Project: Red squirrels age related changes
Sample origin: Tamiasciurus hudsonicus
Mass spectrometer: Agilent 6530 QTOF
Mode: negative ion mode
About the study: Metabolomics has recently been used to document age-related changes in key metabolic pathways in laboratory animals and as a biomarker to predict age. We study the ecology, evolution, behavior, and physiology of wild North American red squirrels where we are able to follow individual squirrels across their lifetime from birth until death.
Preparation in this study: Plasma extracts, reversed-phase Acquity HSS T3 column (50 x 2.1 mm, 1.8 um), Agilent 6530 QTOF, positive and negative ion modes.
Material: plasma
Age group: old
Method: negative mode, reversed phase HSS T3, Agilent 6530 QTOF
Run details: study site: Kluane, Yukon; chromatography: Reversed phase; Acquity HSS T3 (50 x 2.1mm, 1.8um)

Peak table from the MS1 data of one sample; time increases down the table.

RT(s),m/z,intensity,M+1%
1392,790.535,6.9e3,55
1392,709.488,5.6e3,46
1392,844.542,4.5e3,-
1392,825.532,2.4e3,-
1392,837.546,2.3e3,-
1392,759.514,2.1e3,-
1392,231.932,1.7e3,-
1392,699.469,1.6e3,-
1393,412.194,5.8e3,-
1393,841.547,5.2e3,-
1393,431.196,5.1e3,25
1393,868.550,3.6e3,64
1393,826.533,3.2e3,56
1393,946.569,2.1e3,63
1393,752.495,1.7e3,-
1393,470.198,3.4e3,39
1393,667.473,1.6e3,-
1394,383.189,5.7e3,38
1394,708.468,3.6e3,-
1394,947.748,2.9e3,61
1394,319.240,2.1e3,-
1394,463.334,1.9e3,45
1394,728.504,1.9e3,-
1394,398.213,1.6e3,42
1394,746.505,1.5e3,-
1394,932.756,5.5e3,71
1394,567.535,4.5e3,41
1394,931.758,3.0e3,-
1394,607.391,2.6e3,41
1394,729.623,2.5e3,68
1394,946.730,2.1e3,-
1394,965.795,1.7e3,64
1394,905.714,1.5e3,-
1394,692.489,1.5e3,-
1396,433.208,2.0e3,-
1396,808.528,8.9e3,46
1396,730.505,4.0e3,48
1397,822.525,3.9e3,56
1397,786.527,2.7e3,-
1397,870.559,2.3e3,-
1397,898.553,1.7e3,-
1397,813.534,1.6e3,-
1397,890.571,2.1e3,-
1398,873.578,1.8e3,-
1398,482.233,3.6e3,33
1398,624.425,3.3e3,40
1398,438.208,3.0e3,-
1398,710.490,2.2e3,-
1399,930.571,9.4e3,49
1399,797.519,6.3e3,-
1399,457.213,5.6e3,30
1399,721.493,4.5e3,45
1399,715.526,3.2e3,53
1399,536.372,3.0e3,36
1399,697.489,2.0e3,57
1399,883.565,1.8e3,-
1399,409.204,1.7e3,-
1399,179.055,1.7e3,-
1399,535.374,1.6e3,-
1399,476.279,1.6e3,-
1399,893.584,1.6e3,-
1399,691.492,1.5e3,-
1399,701.486,1.5e3,-
1399,792.570,7.9e3,56
1399,727.535,7.9e3,-
1399,754.507,4.8e3,54
1399,735.505,4.1e3,-
1399,740.520,3.4e3,-
1399,528.257,3.4e3,45
1399,447.348,3.0e3,33
1399,741.524,3.0e3,-
1399,826.548,2.9e3,-
1399,794.526,2.8e3,57
1399,714.511,2.7e3,-
1399,866.563,2.6e3,-
1399,463.342,2.6e3,30
1399,311.291,2.6e3,-
1399,771.514,2.5e3,-
1399,788.530,2.3e3,63
1399,829.542,2.0e3,-
1399,733.495,2.0e3,-
1399,725.503,1.9e3,-
1399,707.482,1.9e3,-
1399,762.529,1.9e3,72
1399,652.381,1.9e3,-
1399,379.279,1.6e3,-
1399,355.285,1.6e3,-
1399,891.586,1.5e3,-
1400,758.531,8.2e3,52
1400,760.548,7.7e3,54
1400,848.563,4.3e3,53
1400,685.480,4.0e3,37
1400,824.543,3.3e3,-
1400,683.467,3.0e3,48
1400,665.469,2.8e3,40
1400,867.603,2.6e3,-
1400,713.518,2.5e3,-
1400,742.528,2.5e3,68
1400,737.518,2.5e3,72
1400,912.564,2.5e3,-
1400,729.510,2.4e3,-
1400,717.507,2.4e3,-
1400,764.526,2.2e3,66
1400,780.523,2.1e3,67
1400,920.568,1.9e3,-
1400,784.531,1.8e3,61
1400,753.514,1.8e3,-
1400,738.508,1.8e3,-
1400,778.524,1.7e3,80
1400,783.527,1.5e3,-
1400,807.530,3.2e3,-
1401,736.509,2.2e3,-
1401,467.330,1.5e3,-
1402,813.521,3.1e3,-
1402,297.278,1.6e3,-
1403,890.582,2.2e3,-
1403,946.516,1.5e3,-
1404,841.545,1.7e3,-
1405,716.493,1.9e3,-
1405,691.480,8.9e3,45
1405,806.518,5.6e3,-
1405,821.571,4.1e3,-
1406,918.561,2.4e3,-
1407,832.545,6.4e3,-
1407,770.527,4.3e3,58
1407,892.586,1.7e3,49
1407,884.550,7.6e3,-
1407,954.561,2.7e3,-
1407,681.453,2.7e3,50
1407,569.339,1.5e3,-
1408,876.570,4.0e3,-
1408,218.952,2.1e3,-
1408,849.581,1.9e3,-
1408,804.561,1.7e3,-
1408,593.408,3.0e3,42
1408,866.563,2.3e3,56
1408,524.305,1.6e3,46
1408,614.499,1.5e3,-
1409,835.541,1.7e3,-
1409,910.547,5.8e3,48
1409,477.355,3.5e3,35
1409,462.371,3.5e3,-
1409,351.289,2.8e3,-
1409,523.364,2.1e3,-
1409,661.448,2.0e3,50
1410,669.495,3.3e3,47
1410,460.357,2.8e3,-
1410,461.363,1.8e3,-
1410,716.490,4.4e3,48
1410,796.531,3.2e3,51
1410,996.544,1.9e3,63
1411,814.554,3.0e3,61
1412,809.531,2.6e3,-
1412,810.531,2.4e3,53
1412,890.600,3.4e3,61
1413,874.581,4.5e3,53
1413,931.578,2.1e3,-
1413,691.486,1.8e3,-
1413,756.519,5.6e3,51
1413,931.572,2.4e3,-
1414,760.548,8.1e3,66
1414,696.514,6.5e3,36
1414,607.389,6.0e3,35
1414,687.480,2.4e3,44
1414,355.321,1.9e3,26
1414,597.359,1.7e3,-
1414,667.478,5.9e3,44
1414,657.450,2.4e3,41
1414,932.561,1.7e3,49
1415,982.563,2.6e3,57
1415,830.558,8.0e3,53
1416,904.547,2.5e3,-
1417,782.535,2.1e3,-
1417,850.544,5.0e3,50
1417,778.567,4.8e3,46
1417,928.554,4.6e3,61
1417,732.561,2.8e3,-
1417,768.538,1.6e3,47
1418,677.500,5.2e3,43
1418,746.542,3.5e3,46
1418,878.563,1.7e3,-
1418,826.538,1.6e3,71
1418,802.558,1.8e3,66
1418,718.509,1.7e3,-
1419,577.415,1.6e3,42
1419,718.503,1.6e3,-
1419,692.489,2.3e3,-
1419,787.533,1.7e3,61
1420,379.282,5.0e3,22
1420,440.224,3.7e3,45
1420,709.505,1.8e3,-
1420,749.543,1.7e3,-
1420,750.546,1.6e3,-
1420,484.251,7.5e3,39
1420,840.547,3.8e3,57
1420,459.227,2.1e3,-
1420,498.230,2.0e3,46
1420,784.546,1.9e3,57
1422,876.593,4.9e3,69
1422,492.362,1.8e3,-
1422,652.456,4.4e3,37
1422,902.539,3.7e3,52
1423,835.548,8.6e3,-
1423,837.547,3.4e3,-
1423,231.931,3.2e3,-
1423,828.564,1.8e3,70
1423,980.548,4.1e3,57
1424,762.570,8.1e3,52
1424,872.598,4.4e3,56
1424,864.593,2.9e3,-
1424,595.290,6.7e3,-
1424,337.311,4.4e3,-
1424,510.266,2.7e3,-
1424,752.539,2.1e3,51
1424,878.586,1.6e3,-
1425,726.550,1.5e3,-
1425,772.555,6.7e3,51
1425,735.520,3.6e3,-
1425,849.601,3.3e3,-
1425,884.569,3.2e3,-
1425,718.503,3.2e3,-
1425,742.539,2.2e3,47
1425,719.516,2.1e3,54
1425,730.549,2.0e3,45
1425,737.520,1.9e3,-
1426,868.573,5.7e3,59
1426,813.541,3.3e3,54
1427,974.534,1.8e3,57
1427,906.603,1.5e3,-
1428,616.515,2.1e3,-
1428,765.576,8.3e3,55
1428,873.616,2.2e3,-
1428,755.544,1.7e3,-
1429,621.438,5.5e3,39
1429,833.578,2.6e3,-
1429,596.294,2.1e3,-
1429,798.562,5.7e3,48
1429,750.531,3.1e3,46
1429,874.605,2.5e3,-
1429,823.563,1.5e3,-
1430,888.571,3.2e3,64
1430,683.466,2.7e3,-
1430,714.549,2.2e3,60
1430,721.545,1.5e3,-
1430,810.543,2.3e3,56
1431,619.289,3.9e3,35
1431,832.581,3.9e3,-
1431,675.484,2.1e3,61
1431,859.567,1.6e3,-
1431,665.458,1.6e3,-
1432,723.522,7.3e3,38
1432,801.538,6.4e3,56
1432,791.515,1.8e3,-
1432,763.559,4.7e3,50
1434,173.926,7.4e3,-
1434,174.956,4.7e3,-
1434,134.866,3.0e3,-
1434,159.946,1.7e3,-
1434,136.895,1.7e3,-
1434,687.491,1.5e3,49
1434,144.923,9.4e3,-
1434,129.936,6.0e3,-
1434,422.230,5.1e3,39
1434,616.516,4.7e3,40
1434,606.485,3.3e3,42
1434,938.575,2.1e3,-
1434,697.525,1.7e3,57
1435,679.515,9.3e3,45
1435,669.486,6.2e3,49
1435,119.908,3.7e3,-
1435,504.274,2.5e3,34
1435,134.890,2.4e3,-
1435,128.949,2.3e3,-
1435,477.306,1.9e3,-
1435,110.976,1.8e3,-
1435,132.868,2.6e3,-
1435,180.972,1.8e3,-
1435,586.495,1.6e3,-
1435,982.574,1.5e3,-
1436,351.186,4.4e3,17
1436,858.575,2.5e3,60
1436,832.569,2.1e3,-
1436,121.905,1.6e3,-
1436,798.562,5.7e3,53
1436,740.526,3.7e3,-
1436,668.582,2.8e3,-
1436,764.524,2.6e3,68
1436,849.589,1.9e3,-
1436,179.056,1.9e3,-
1436,766.533,1.8e3,59
1436,180.899,1.6e3,-
1436,574.461,1.5e3,-
1437,565.370,6.0e3,40
1437,163.898,4.5e3,-
1437,979.703,2.1e3,78
1437,242.944,1.7e3,-
1437,145.926,1.7e3,-
1437,721.520,1.5e3,-
1437,101.936,4.2e3,-
1437,813.550,1.9e3,-
1437,969.678,1.9e3,61
1437,98.939,1.8e3,-
1438,362.946,4.2e3,34
1438,786.570,3.4e3,-
1438,348.949,2.3e3,-
1438,997.698,1.8e3,57
1438,376.927,1.6e3,-
1438,683.461,1.6e3,-
1438,173.958,5.2e3,-
1438,685.479,2.6e3,46
1438,132.941,1.9e3,-
1439,203.972,2.8e3,-
1439,165.895,1.9e3,-
1439,136.892,1.7e3,-
1439,892.542,1.6e3,59
1439,487.306,1.5e3,-
1440,824.548,5.9e3,54
1440,830.586,2.7e3,59
1440,874.601,2.3e3,-
1440,762.567,3.0e3,-
1442,914.576,6.2e3,47
1442,838.557,2.5e3,-
1442,982.565,1.9e3,61
1442,207.923,1.6e3,-
1442,837.562,2.9e3,-
1442,383.354,2.6e3,26
1442,995.696,2.3e3,66
1442,904.545,1.7e3,58
1443,868.540,3.6e3,-
1444,790.524,2.4e3,54
1444,695.510,2.1e3,-
1444,757.562,4.2e3,-
1444,651.484,1.8e3,40
1445,659.511,8.1e3,41
1445,742.539,6.2e3,53
1445,820.568,3.6e3,61
1445,758.552,3.3e3,-
1445,678.503,3.1e3,-
1445,580.493,2.3e3,46
1445,833.520,2.8e3,66
1445,879.615,1.9e3,70
1445,977.691,1.7e3,69
1446,720.517,8.6e3,65
1446,687.542,2.8e3,43
1446,518.289,2.1e3,-
1446,610.505,3.7e3,41
1446,759.561,2.0e3,43
1446,987.707,1.7e3,51
1447,653.583,6.8e3,46
1447,681.530,3.5e3,-
1447,982.744,2.1e3,75
1447,677.500,6.3e3,-
1447,805.529,4.2e3,46
1447,868.558,3.7e3,65
1447,643.554,3.3e3,49
1448,883.542,5.2e3,54
1448,877.529,2.5e3,58
1448,858.530,1.5e3,-
1448,951.531,1.5e3,56
1449,812.544,4.0e3,47
1449,746.575,2.6e3,-
1449,710.596,1.8e3,-
1449,686.464,1.5e3,-
1449,667.472,3.5e3,46
1449,871.594,2.3e3,-
1449,119.908,1.9e3,-
1450,750.533,7.9e3,50
1450,918.547,4.3e3,58
1450,840.536,2.8e3,55
1450,741.520,1.5e3,-
1450,856.534,3.4e3,73
1451,598.505,3.8e3,36
1451,778.521,3.1e3,51
1451,491.360,6.2e3,37
1451,512.281,5.9e3,46
1451,762.511,1.9e3,-
1452,568.495,5.1e3,38
1452,468.256,4.7e3,40
1452,792.526,1.6e3,52
1452,407.314,6.3e3,25
1453,868.535,3.3e3,55
1453,738.509,7.1e3,52
1453,740.523,3.1e3,-
1453,956.522,1.9e3,-
1455,841.568,3.5e3,54
1455,962.537,3.5e3,62
1455,763.552,2.9e3,56
1455,884.523,2.9e3,-
1455,755.546,1.6e3,-
1456,348.950,1.9e3,-
1456,326.188,1.5e3,-
1456,738.623,2.7e3,-
1456,119.908,2.4e3,-
1456,134.891,1.7e3,-
1457,365.343,6.8e3,25
1457,538.297,3.0e3,45
1457,834.520,1.9e3,-
1457,844.535,7.4e3,45
1457,912.523,2.5e3,55
1457,788.562,1.9e3,-
